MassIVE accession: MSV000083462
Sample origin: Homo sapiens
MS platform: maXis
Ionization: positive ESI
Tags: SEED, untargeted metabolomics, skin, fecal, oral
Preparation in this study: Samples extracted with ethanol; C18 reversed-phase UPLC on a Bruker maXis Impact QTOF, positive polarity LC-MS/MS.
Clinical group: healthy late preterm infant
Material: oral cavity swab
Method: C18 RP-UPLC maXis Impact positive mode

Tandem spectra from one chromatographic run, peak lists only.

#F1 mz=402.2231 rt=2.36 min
81.0735 4
102.0938 7
105.0366 3
123.1199 11
124.1248 4
145.0541 33
149.0637 8
162.0795 3
163.0816 4
181.0495 2
202.1126 100
203.1148 9
219.0596 2
228.1291 6
233.0824 3
261.0697 2
402.2253 9

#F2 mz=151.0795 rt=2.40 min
67.0568 4
77.0417 17
95.0522 41
96.0558 5
105.0378 100
106.0418 10
149.0637 9

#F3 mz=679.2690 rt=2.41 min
337.1137 56
338.1181 13
365.1455 100
366.1485 24
367.1523 3

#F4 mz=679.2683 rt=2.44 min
337.1141 52
338.1191 9
365.1459 100
366.1498 24
367.1506 3

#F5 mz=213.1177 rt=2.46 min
77.0406 8
79.0571 5
91.0572 7
93.0734 5
95.0540 11
103.0580 18
105.0373 100
105.0726 6
106.0406 9
107.0538 38
115.0582 10
120.0593 11
123.0484 26
124.0557 10
135.0834 17
149.0349 7
149.0645 54
150.0676 9
151.0441 10
152.0495 8
154.0671 9
163.0781 10
167.0760 94
168.0774 6
169.0839 5
180.0835 7
181.0567 5
193.1382 5

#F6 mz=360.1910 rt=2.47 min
87.0483 12
95.0537 5
105.0364 77
106.0394 8
123.0518 5
131.0744 3
133.0905 3
149.0637 3
163.0802 100
164.0842 10
167.0752 23
191.0745 11
208.1002 10
285.0710 4

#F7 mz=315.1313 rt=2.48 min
102.0944 5
105.0368 43
106.0400 4
149.0643 100
150.0679 11
152.0528 2
167.0744 4
178.0680 2
182.0625 6
194.0630 7
197.0867 6
209.0885 2
249.1665 2

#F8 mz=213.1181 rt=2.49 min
77.0404 5
91.0574 5
95.0527 10
96.0725 4
99.0464 7
103.0578 14
105.0372 100
106.0414 10
107.0514 16
123.0487 8
135.0858 6
149.0642 33
150.0703 4
151.1290 6
154.0683 4
167.0755 33
168.0744 4
193.1389 5

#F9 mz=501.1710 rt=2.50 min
153.0590 3
154.0637 2
158.9994 1
169.0518 1
170.0618 1
177.0115 2
184.0791 1
185.0554 1
185.0865 15
186.0889 3
189.0046 1
206.0612 1
209.0862 1
219.0257 2
223.0624 1
237.0323 1
251.1307 1
259.0724 2
268.0787 2
277.0806 1
301.0672 1
313.0676 1
317.0961 3
351.0691 1
351.1084 1
403.1010 3
404.1057 1
501.1718 100

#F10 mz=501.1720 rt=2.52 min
153.0603 4
154.0658 2
159.0020 1
170.0624 2
177.0134 2
185.0866 22
186.0907 3
187.0930 1
189.0133 1
203.0294 1
209.0882 1
219.0239 2
223.0617 1
232.0682 1
237.0350 2
244.0701 1
251.1342 1
259.0720 4
268.0784 4
301.0659 1
313.0705 2
317.0932 2
351.1174 1
403.1025 4
427.1052 1
445.1165 1
471.1242 1
501.1721 100

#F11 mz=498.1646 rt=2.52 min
87.0486 3
97.0315 3
115.0427 3
133.0546 4
153.0592 19
154.0658 6
167.0756 4
170.0627 5
185.0868 100
186.0895 9
194.0635 5
197.0872 8
209.0873 9
219.0239 3
227.0992 8
237.0344 3
251.0977 3
251.1325 2
259.0724 4
263.0995 2
268.0784 5
281.1103 3
313.0694 3
317.0934 2
403.1036 5

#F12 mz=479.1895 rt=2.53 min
85.0320 8
97.0316 11
115.0429 13
133.0537 11
153.0589 26
167.0754 50
170.0635 14
178.0681 26
181.0915 11
182.0628 18
184.0768 9
185.0863 88
186.0901 10
194.0635 80
195.0700 22
197.0868 90
198.0902 8
209.0872 100
210.0904 13
221.0874 17
223.1030 9
227.0985 74
235.1027 13
236.0742 8
251.0998 31
251.1336 62
263.0991 33
281.1107 31

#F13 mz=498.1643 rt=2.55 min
87.0474 4
115.0424 4
133.0538 5
153.0597 28
154.0665 8
167.0762 4
170.0623 7
178.0652 2
185.0868 100
186.0898 9
194.0633 6
197.0875 8
209.0874 12
219.0242 2
227.0970 10
237.0340 3
251.0972 3
251.1331 3
259.0730 3
263.0986 4
268.0766 3
281.1096 5
283.1613 4
317.0925 3
403.1009 2

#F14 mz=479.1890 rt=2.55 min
85.0320 14
87.0477 9
97.0311 10
153.0583 26
154.0664 11
167.0757 44
170.0643 20
178.0686 41
182.0631 20
184.0806 13
185.0865 83
194.0630 68
195.0694 22
196.0800 8
197.0864 84
209.0882 100
210.0918 14
220.0815 8
221.0874 11
223.1022 9
227.0972 54
235.1015 9
251.0979 20
251.1297 17
263.0986 45
264.1054 9
267.1276 9
281.1087 20

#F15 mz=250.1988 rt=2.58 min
81.0728 27
84.0839 29
95.0910 14
102.0954 100
116.1118 99
123.0897 13
123.1198 71
128.1117 17
133.0666 17
165.0953 12
179.0038 12
197.0186 23
211.0371 13
215.0260 22
237.0473 16

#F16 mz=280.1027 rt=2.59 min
92.0529 35
93.0579 4
95.0648 4
108.0481 61
109.0517 5
110.0634 5
120.0599 3
122.0751 9
123.0820 4
124.0910 100
125.0936 9
156.0167 52
157.0199 4
186.0393 14
204.0504 67
205.0524 7
206.0458 3
213.1205 19
214.1242 3
265.1622 2
280.1032 3

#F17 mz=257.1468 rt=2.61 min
95.0527 5
105.0395 10
105.0727 26
121.0695 8
122.0406 7
122.0876 6
123.0851 6
133.0710 19
137.0645 100
138.0667 8
139.0802 5
143.1003 7
149.0674 5
163.0847 7
165.0973 12
191.1611 31
219.1564 11
237.1681 13

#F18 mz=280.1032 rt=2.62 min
92.0531 36
93.0577 4
95.0641 4
107.0644 2
108.0482 58
109.0515 4
110.0638 5
120.0597 3
122.0755 8
123.0828 4
124.0913 100
125.0770 4
125.0938 9
156.0170 50
157.0199 4
186.0397 14
204.0507 63
205.0530 5
206.0479 3
213.1208 20
214.1236 3
280.1033 2

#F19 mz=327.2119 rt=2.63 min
89.0635 100
90.0655 3
95.0546 3
99.0480 6
105.0385 3
107.0753 4
133.0906 40
139.0089 3
149.0682 4
177.1168 6
179.1267 5
183.0850 5
196.0254 5
199.0136 3
215.0644 4
217.0787 4
221.1355 4
225.0469 4
239.1493 7
261.0728 3
279.0954 4
307.1633 11
325.1733 27

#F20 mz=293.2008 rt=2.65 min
81.0735 12
84.0847 12
95.0894 4
99.0469 7
101.0267 5
102.0948 69
103.0996 4
123.1212 36
124.1263 4
128.1103 7
145.0546 57
146.0577 4
162.0819 4
184.1771 2
190.1279 3
193.1451 12
202.1142 100
203.1173 10
208.1404 2
228.1317 5
284.1963 2

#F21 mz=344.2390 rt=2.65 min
89.0629 25
90.0681 2
105.0372 84
106.0409 5
133.0906 20
153.0600 3
154.0661 3
163.0811 100
164.0827 12
177.1195 4
185.0865 8
199.0699 2
217.0806 3
243.0576 3
245.1064 2
311.1755 2

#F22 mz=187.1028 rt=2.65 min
67.0561 7
79.0577 45
81.0730 50
82.0769 3
91.0588 8
93.0747 9
95.0544 11
95.0889 100
96.0925 10
103.0547 4
105.0494 8
105.0745 32
118.9447 5
123.0846 97
124.0884 8
151.0820 3
180.0498 3

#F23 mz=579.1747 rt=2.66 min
226.0343 5
267.1287 6
299.1559 5
301.0827 100
302.0847 14
303.0796 5
323.1570 2
337.1155 12
365.1479 3
366.1545 2

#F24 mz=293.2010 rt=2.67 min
79.0593 2
81.0734 17
84.0839 15
85.0676 4
95.0890 7
99.0472 12
101.0251 6
102.0952 76
103.0985 6
105.0370 4
105.0732 3
121.1053 3
123.0465 4
123.1213 47
128.1100 9
139.0429 2
145.0544 73
146.0581 3
190.1269 4
193.1458 6
197.0180 4
202.1142 100
203.1148 10
204.1186 2
215.0297 4
228.1313 4
275.1511 3
284.1946 3

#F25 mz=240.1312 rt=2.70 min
83.0401 6
91.0605 2
105.0366 11
107.0531 3
111.0344 11
119.0900 4
123.1218 3
126.0590 100
127.0618 6
145.0529 4
149.0990 2
240.1282 8

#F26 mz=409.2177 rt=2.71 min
127.0449 4
149.0653 4
207.1072 2
225.0459 2
239.0671 3
245.0744 2
347.1958 2
391.1335 3
391.2057 100
392.2071 14
393.2039 3
407.2017 33
409.2153 83

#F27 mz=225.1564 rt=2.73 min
81.0698 7
85.0326 9
91.0581 8
93.0733 5
95.0622 11
95.0853 5
96.0729 23
105.0350 10
105.0748 8
109.0788 13
119.0887 9
120.0913 4
121.1036 5
123.0863 5
123.1204 8
137.1071 4
149.0637 9
149.1004 8
159.0897 4
167.0371 4
179.1602 24
180.0753 5
181.0572 8
206.1247 4
207.1561 100
208.1583 11
223.1502 4

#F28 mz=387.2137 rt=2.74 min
85.0681 9
95.0888 77
102.0952 47
107.0895 12
109.1056 7
113.0627 10
119.0889 18
121.1041 11
123.0844 86
123.1208 37
128.1108 8
131.0890 7
135.1212 24
137.1015 7
139.0801 7
145.0549 12
147.1216 18
149.1007 58
151.0799 11
151.1536 7
161.1372 23
163.1180 7
165.1326 23
179.1476 10
189.1337 35
202.1145 23
207.1450 100
208.1460 10

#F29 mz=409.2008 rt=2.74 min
98.9783 3
106.0322 4
109.0326 4
123.0842 2
124.0440 10
141.0586 4
147.1222 5
177.0122 4
189.1318 3
201.0406 3
203.0605 16
204.0603 2
211.0783 2
229.1283 15
230.1283 3
235.0959 2
237.1184 5
263.1058 2
268.0904 6
269.0965 3
281.1190 2
305.1170 2
323.1242 4
341.1387 3
391.2062 42
392.2108 4
407.2016 5
409.1999 100

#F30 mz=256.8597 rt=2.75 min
79.0568 3
81.0735 21
84.0849 13
85.0674 2
95.0894 8
99.0467 6
101.0254 5
102.0952 100
103.0980 6
105.0380 3
123.1208 34
124.1228 3
128.1123 9
145.0548 36
146.0580 3
152.0362 2
184.1770 2
193.1443 3
202.1145 39
203.1158 3

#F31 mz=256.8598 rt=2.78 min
79.0567 5
81.0736 18
84.0849 21
85.0677 6
95.0886 9
98.9801 7
99.0467 8
101.0253 4
102.0952 100
103.0987 8
105.0373 10
105.0718 4
111.0863 3
121.0734 3
123.0841 5
123.1211 33
128.1115 6
139.0791 3
145.0551 38
152.0370 6
159.0426 3
161.1015 4
172.0506 3
179.0050 3
202.1150 43
203.1142 4
228.1332 4
237.1666 3

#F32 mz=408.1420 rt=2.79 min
78.0379 9
105.0372 18
106.0324 56
109.0352 9
124.0443 100
127.0443 9
149.0647 18
167.0737 14
215.0231 10
219.0653 10
250.0788 15
268.0911 14
319.1468 9
363.1720 27
391.2056 35
392.2105 10

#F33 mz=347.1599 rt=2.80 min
105.0378 13
106.0435 6
149.0675 7
153.0583 7
153.0929 6
163.0785 9
181.0679 5
183.0868 6
185.0884 8
187.0863 5
209.1022 7
211.0822 100
212.0852 15
215.0654 6
217.0804 6
219.0928 7
225.0984 15
229.0821 6
229.1057 6
231.0913 7
235.0850 7
251.1113 15
253.0957 9
257.1012 7
260.0902 6
275.1158 10
278.1059 7
299.1235 9

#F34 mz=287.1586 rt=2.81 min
91.0577 3
103.0571 6
105.0744 4
107.0530 25
108.0590 2
123.0487 4
131.0545 3
133.0684 3
135.0473 2
135.0854 13
137.0652 3
143.0985 3
145.0548 3
149.0650 2
153.0579 3
154.0658 6
163.0810 25
164.0848 2
165.0618 3
165.0975 3
167.0760 100
168.0793 9
180.0841 7
193.0887 4
195.1084 13
202.1142 2
211.1034 3
213.1215 3

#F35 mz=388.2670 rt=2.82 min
87.0479 3
89.0631 78
90.0671 4
107.0747 2
133.0906 100
134.0951 6
177.1182 35
205.0966 2
221.1460 5
239.1556 2
283.1825 2
327.2120 4
371.2407 13
372.2419 3

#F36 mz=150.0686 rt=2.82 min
77.0424 21
78.0435 3
95.0524 31
96.0571 3
105.0389 100
106.0485 8
150.0686 3

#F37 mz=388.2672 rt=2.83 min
87.0479 4
89.0633 100
90.0662 4
107.0766 3
133.0910 91
134.0945 5
177.1185 26
178.1224 2
195.1295 2
200.1397 2
221.1468 3
327.2136 5
371.2412 9
372.2450 3

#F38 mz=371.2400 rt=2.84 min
87.0451 5
89.0635 100
99.0476 8
123.0452 3
133.0908 75
149.0636 8
165.0604 4
177.1199 11
193.1402 6
209.0530 4
211.1491 9
249.0529 4
267.1783 5
285.0811 4
369.2003 14

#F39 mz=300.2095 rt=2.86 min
81.0737 21
84.0835 17
85.0683 14
99.0479 36
102.0957 29
115.0438 19
123.0828 5
123.1213 34
126.0595 12
140.1491 6
143.0995 61
144.0704 5
145.0546 66
156.1088 6
159.0711 55
162.0825 13
169.1040 9
170.0871 5
193.0570 5
202.1146 100
203.1180 13
216.1305 80
217.1336 11
227.1464 21
245.1576 32
246.1607 7
250.1624 6
281.1941 5

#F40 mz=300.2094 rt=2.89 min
81.0736 20
84.0846 23
95.0905 8
98.9796 6
99.0472 21
102.0949 15
105.0359 7
109.0696 7
115.0433 10
116.1115 34
123.1205 35
125.0644 7
139.1280 8
143.0991 35
144.0739 6
145.0548 48
159.0711 29
162.0815 13
180.1228 7
181.0573 7
202.1144 100
203.1172 10
216.1314 44
221.1247 6
245.1593 14
249.1175 7
280.1814 17
298.1959 9

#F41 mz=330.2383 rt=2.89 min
81.0736 3
84.0849 2
105.0373 22
116.1112 26
123.1215 8
149.0652 100
150.0685 8
330.2360 4

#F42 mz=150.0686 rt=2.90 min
77.0418 24
78.0476 3
95.0529 45
105.0395 100
106.0435 11

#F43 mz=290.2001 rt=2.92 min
81.0735 12
84.0843 14
95.0895 7
99.0467 13
101.0254 6
102.0701 2
102.0954 47
103.0982 3
105.0375 4
109.1066 6
123.1214 38
124.1267 4
128.0771 2
128.1124 5
143.0992 9
145.0551 61
146.0585 6
154.1300 9
155.1305 4
161.0880 2
162.0817 6
193.1440 4
202.1148 100
203.1183 10
215.0303 4
228.1294 5
246.1767 3
284.1936 4

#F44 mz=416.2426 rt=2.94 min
81.0732 4
84.0839 3
99.0481 4
102.0951 7
115.0435 8
123.1215 21
124.1245 2
159.0714 30
160.0743 3
176.0981 4
202.1132 4
216.1309 100
217.1342 11
242.1467 6
416.2425 13

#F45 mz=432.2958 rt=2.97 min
87.0480 4
89.0637 84
90.0673 5
107.0739 2
133.0910 100
134.0948 6
177.1189 34
178.1220 3
221.1470 4
249.0740 2
283.1852 2
371.2413 4
415.2687 16
416.2711 4

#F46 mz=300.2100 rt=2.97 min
81.0741 19
84.0847 12
95.0898 7
99.0478 16
101.0271 4
102.0953 89
103.0985 5
115.0433 12
123.1216 58
124.1250 6
128.1118 9
145.0552 47
146.0583 3
159.0714 31
160.0738 2
176.0998 2
184.1775 3
193.1455 13
202.1150 100
203.1176 9
213.0520 3
216.1313 40
217.1331 3
228.1317 5
231.0637 8
242.1471 3
249.0745 6

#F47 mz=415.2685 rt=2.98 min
81.0734 4
84.0835 3
89.0634 32
99.0463 2
102.0958 4
115.0422 6
123.1217 22
124.1247 2
133.0910 23
145.0553 32
159.0719 8
162.0830 3
177.1185 5
202.1149 100
203.1185 8
216.1309 25
217.1341 3
228.1301 5
239.1319 4

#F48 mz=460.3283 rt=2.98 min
89.0636 19
133.0916 45
171.0968 9
177.1199 17
210.1227 11
213.0521 19
229.0826 15
231.0619 53
232.0669 6
247.0945 45
248.0958 6
249.0755 69
250.0766 9
283.1607 9
287.0922 44
305.1021 100
306.1033 8
342.1162 8
343.1211 6
376.2241 10
396.1629 23
414.1747 14
415.2694 19
440.1898 56
441.1945 10
442.2032 25
458.2022 83
460.3290 9

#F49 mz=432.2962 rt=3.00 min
87.0483 4
89.0635 100
90.0682 5
93.0733 2
103.0427 3
105.0380 3
107.0744 3
133.0908 82
134.0929 6
135.0908 2
147.0497 3
149.0653 4
151.0448 6
175.1049 3
177.1178 27
178.1209 2
213.0508 3
231.0641 11
239.1348 2
243.1137 3
249.0749 13
261.1211 5
303.0943 3
327.2139 2
371.2420 2
412.1975 2
415.2705 11
416.2678 2

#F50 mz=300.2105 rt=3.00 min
81.0734 19
84.0845 14
95.0886 4
99.0485 13
101.0276 3
102.0954 76
103.0976 3
105.0380 4
115.0447 7
121.1076 3
123.1218 48
124.1281 3
128.1115 8
139.0560 4
145.0547 43
146.0595 3
159.0728 16
193.0450 3
193.1469 14
202.1151 100
203.1172 10
213.0527 11
216.1304 22
228.1326 7
231.0633 25
249.0729 19
280.1811 3
298.1862 5

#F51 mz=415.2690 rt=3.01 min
89.0631 28
99.0473 13
102.0967 11
115.0439 9
123.1228 23
133.0919 19
143.1139 5
145.0542 28
149.0666 5
159.0719 10
197.0854 5
202.1153 100
203.1164 6
213.0508 9
216.1307 47
217.1344 8
228.1351 7
231.0627 14
233.0927 6
239.1336 50
240.1389 7
241.1017 6
242.1456 6
247.0329 7
249.0754 12
259.0943 16
277.1096 6
413.2356 7
